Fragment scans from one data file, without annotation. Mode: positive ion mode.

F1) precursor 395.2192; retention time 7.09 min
259.0943=9999
395.2181=2827

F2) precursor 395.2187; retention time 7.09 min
341.2660=9999
342.2694=1763
395.2189=8691

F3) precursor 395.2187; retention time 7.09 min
259.0941=9999
395.2177=2922

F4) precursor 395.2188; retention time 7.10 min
259.0941=9999
395.2178=3252

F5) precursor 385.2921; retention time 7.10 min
86.0964=241
293.1783=271
311.1892=969
312.1924=352
329.1999=139
385.2924=9999

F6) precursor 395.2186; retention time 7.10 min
259.0939=9999
395.2173=2866

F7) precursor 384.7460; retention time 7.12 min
86.0965=1964
124.9999=484
163.0154=657
293.1786=2668
311.1892=9999
312.1924=535
329.1999=1643
334.2053=956
384.7455=615

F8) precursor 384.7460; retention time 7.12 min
86.0964=2079
163.0155=698
293.1786=2580
311.1893=9999
312.1924=511
329.1998=1621
334.2055=912
384.7458=619

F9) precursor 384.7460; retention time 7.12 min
86.0965=2075
273.0288=918
293.1787=2693
311.1893=9999
329.1998=1787
334.2052=906

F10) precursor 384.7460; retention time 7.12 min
86.0964=1924
293.1783=2484
311.1892=9999
329.2001=1743

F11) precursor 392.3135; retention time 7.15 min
86.0964=239
309.1511=526
327.1615=634
392.3136=9999

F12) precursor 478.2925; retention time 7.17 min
467.3130=294
478.2925=9999

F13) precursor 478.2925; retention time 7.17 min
86.0964=374
297.1097=2132
342.1675=5981
478.2902=9999

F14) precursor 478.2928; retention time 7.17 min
86.0965=241
297.1099=2104
342.1677=6337
478.2913=9999

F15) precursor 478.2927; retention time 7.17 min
86.0965=398
297.1098=2007
342.1676=5981
478.2900=9999

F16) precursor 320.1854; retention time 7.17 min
320.1854=9999

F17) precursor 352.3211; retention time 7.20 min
352.3211=9999

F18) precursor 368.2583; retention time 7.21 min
352.3210=793
368.2584=9999

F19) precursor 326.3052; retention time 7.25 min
326.3052=9999

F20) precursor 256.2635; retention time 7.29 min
256.2635=9999

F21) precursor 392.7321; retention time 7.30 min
392.7320=9999

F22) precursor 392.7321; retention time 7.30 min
86.0965=3525
307.1346=2115
309.1512=8207
327.1617=9999
350.1779=1540

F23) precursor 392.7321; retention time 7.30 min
86.0965=3740
307.1351=1975
309.1512=8256
327.1618=9999
350.1782=1701

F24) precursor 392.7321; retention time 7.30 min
86.0965=3632
309.1511=8227
327.1617=9999

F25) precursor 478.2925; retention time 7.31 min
86.0964=765
297.1098=953
342.1674=5571
478.2874=9999

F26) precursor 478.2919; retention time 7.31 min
478.2921=9999

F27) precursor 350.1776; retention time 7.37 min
140.0683=2060
237.2213=6742
238.2247=1185
255.2319=9189
256.2352=1764
300.2896=471
328.3209=1305
346.3312=364
348.1824=538
350.1776=9999

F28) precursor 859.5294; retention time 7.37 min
859.5295=9999

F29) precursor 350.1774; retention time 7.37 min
305.1198=647
307.1354=2013
309.1510=8324
325.1458=448
327.1616=9999
350.1783=1745

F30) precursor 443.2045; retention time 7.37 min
443.2044=9999

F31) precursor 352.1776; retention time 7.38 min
93.0366=699
170.9949=790
174.9898=1495
185.0105=1926
189.0054=3755
199.0262=1391
203.0210=2254
213.0417=663
217.0368=625
241.0730=680
309.1356=1632
311.1512=9999
329.1618=5185
329.3229=2190
352.1776=1291

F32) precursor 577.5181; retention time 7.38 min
577.5184=9999

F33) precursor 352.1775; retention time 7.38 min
93.0366=742
170.9949=726
174.9899=1412
185.0105=1867
189.0054=3764
199.0262=1300
203.0210=2175
213.0417=757
217.0368=616
241.0727=667
309.1356=1514
311.1512=9999
329.1618=5288
329.3229=2219
352.1778=1377

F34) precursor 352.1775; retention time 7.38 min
91.0573=2135
93.0366=2915
189.0054=4028
203.0211=2411
311.1511=9999
329.1616=4567
329.3229=7914

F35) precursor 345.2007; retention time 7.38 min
90.9766=7123
140.0681=1223
158.9640=1016
226.9513=1686
237.2211=7519
238.2244=1302
255.2317=9999
256.2349=1786
323.2188=7294
324.2222=1308
328.3204=1838
329.3239=420
345.2007=2754

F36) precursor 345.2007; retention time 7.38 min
217.0810=7577
231.0965=6699
299.1956=434
345.2013=9999

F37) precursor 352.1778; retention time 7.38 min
90.9767=7406
140.0682=1520
158.9641=973
237.2213=7621
238.2245=1294
255.2318=9999
256.2352=1722
300.2895=1443
301.2929=293
323.2190=6855
324.2224=1332
328.3208=2639
329.3242=538
330.3365=417
345.2010=2727
346.2044=484
346.3313=887
348.1822=262
350.1775=4428
352.1779=7387

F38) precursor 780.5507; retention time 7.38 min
90.9767=7406
140.0682=1520
158.9641=973
226.9514=1763
237.2213=7621
238.2245=1294
255.2318=9999
256.2352=1722
323.2190=6855
324.2224=1332
328.3208=2639
329.3242=538
330.3365=417
345.2010=2727
346.2044=484
346.3313=887
348.1822=262
350.1775=4428
351.1810=911
352.1779=7387
353.1814=1415
354.1732=2746
355.1763=629
356.1702=367
449.3020=1015
450.3056=319
780.5508=5932

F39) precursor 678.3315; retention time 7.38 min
678.3314=9999

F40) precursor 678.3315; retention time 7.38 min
184.0735=951
453.1589=2430
497.1488=2734
498.2170=954
542.2067=3293
678.3326=9999
